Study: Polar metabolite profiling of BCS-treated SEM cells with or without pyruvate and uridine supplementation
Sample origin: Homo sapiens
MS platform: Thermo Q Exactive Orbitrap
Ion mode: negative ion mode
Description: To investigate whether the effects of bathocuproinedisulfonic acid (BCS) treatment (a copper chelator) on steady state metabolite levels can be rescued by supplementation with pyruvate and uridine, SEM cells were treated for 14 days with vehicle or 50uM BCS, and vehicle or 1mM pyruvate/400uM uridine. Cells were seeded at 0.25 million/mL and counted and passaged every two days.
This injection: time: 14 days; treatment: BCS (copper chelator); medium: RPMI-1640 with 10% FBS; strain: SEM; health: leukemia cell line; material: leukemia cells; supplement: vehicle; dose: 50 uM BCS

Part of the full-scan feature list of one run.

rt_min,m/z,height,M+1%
12.03,125.024,3.3e5,-
12.03,123.009,3.2e5,-
12.03,251.962,3.2e5,-
12.03,286.919,2.1e5,-
12.03,362.084,1.3e5,14
12.03,155.108,7.1e4,-
12.03,397.967,6.8e4,-
12.05,216.015,1.0e6,9
12.05,365.037,8.1e5,12
12.05,124.017,6.4e5,7
12.05,198.003,4.7e5,12
12.05,293.051,1.3e5,-
12.05,381.049,9.8e4,-
12.05,142.015,9.0e4,-
12.05,93.019,7.6e4,-
12.05,242.176,7.3e4,-
12.08,442.017,6.7e5,15
12.08,363.038,7.2e4,-
12.08,257.981,2.7e5,-
12.08,402.995,1.5e5,23
12.08,506.929,1.1e5,-
12.08,252.463,7.7e4,-
12.08,145.123,6.8e4,-
12.11,167.038,6.3e4,-
12.11,233.030,6.2e4,-
12.13,351.057,2.2e5,10
12.13,290.968,2.1e5,-
12.13,163.113,6.5e4,-
12.16,198.986,6.7e5,-
12.16,207.015,2.4e5,-
12.16,372.971,2.1e5,18
12.16,294.994,1.4e5,-
12.16,153.990,1.3e5,-
12.16,388.966,6.3e4,-
12.16,371.975,6.1e4,-
12.16,223.134,5.6e4,-
12.18,112.988,2.6e5,-
12.18,212.989,7.4e4,-
12.18,415.955,6.5e4,-
12.18,244.046,6.0e4,-
12.21,108.004,1.1e6,-
12.21,197.955,1.3e5,-
12.21,172.143,7.9e4,-
12.21,117.056,7.5e4,-
12.21,252.462,7.3e4,-
12.21,459.905,7.1e4,-
12.21,111.045,6.3e4,-
12.21,239.140,5.7e4,-
12.23,197.973,6.7e5,-
12.23,197.970,4.5e5,-
12.23,136.040,2.3e5,-
12.23,123.994,1.6e5,-
12.23,220.147,1.1e5,-
12.23,249.170,1.0e5,-
12.23,259.961,9.2e4,-
12.23,269.212,8.0e4,-
12.23,221.082,7.8e4,-
12.23,466.988,7.5e4,-
12.23,360.971,7.2e4,-
12.23,225.150,6.8e4,-
12.26,89.024,9.8e5,-
12.26,144.111,1.4e5,-
12.26,440.946,1.1e5,-
12.26,277.057,1.1e5,-
12.26,441.948,6.6e4,-
12.28,136.994,1.2e6,-
12.28,138.986,7.0e5,-
12.28,338.989,5.1e5,13
12.28,98.490,3.1e5,-
12.28,333.047,2.0e5,-
12.28,135.945,1.6e5,-
12.28,253.217,9.3e4,-
12.28,633.924,8.9e4,-
12.31,143.108,1.1e6,-
12.31,124.994,4.8e5,-
12.31,107.991,4.3e5,-
12.31,167.989,4.0e5,-
12.31,139.994,4.0e5,-
12.31,96.004,2.1e5,-
12.31,126.986,2.0e5,-
12.31,185.155,1.8e5,-
12.31,617.947,1.3e5,12
12.31,268.991,7.9e4,-
12.33,458.902,3.5e5,-
12.33,364.991,3.0e5,17
12.33,306.985,2.1e5,-
12.33,257.981,1.1e5,-
12.34,197.912,1.2e6,-
12.34,198.064,5.7e5,-
12.34,135.986,5.7e5,-
12.34,481.977,5.2e5,-
12.34,247.009,3.5e5,2
12.34,604.070,2.6e5,29
12.34,185.082,2.0e5,-
12.34,125.007,2.0e5,-
12.34,396.001,1.0e5,9
12.34,269.212,8.6e4,-
12.34,356.976,7.2e4,-
12.34,344.977,5.9e4,-
12.36,418.963,1.0e6,18
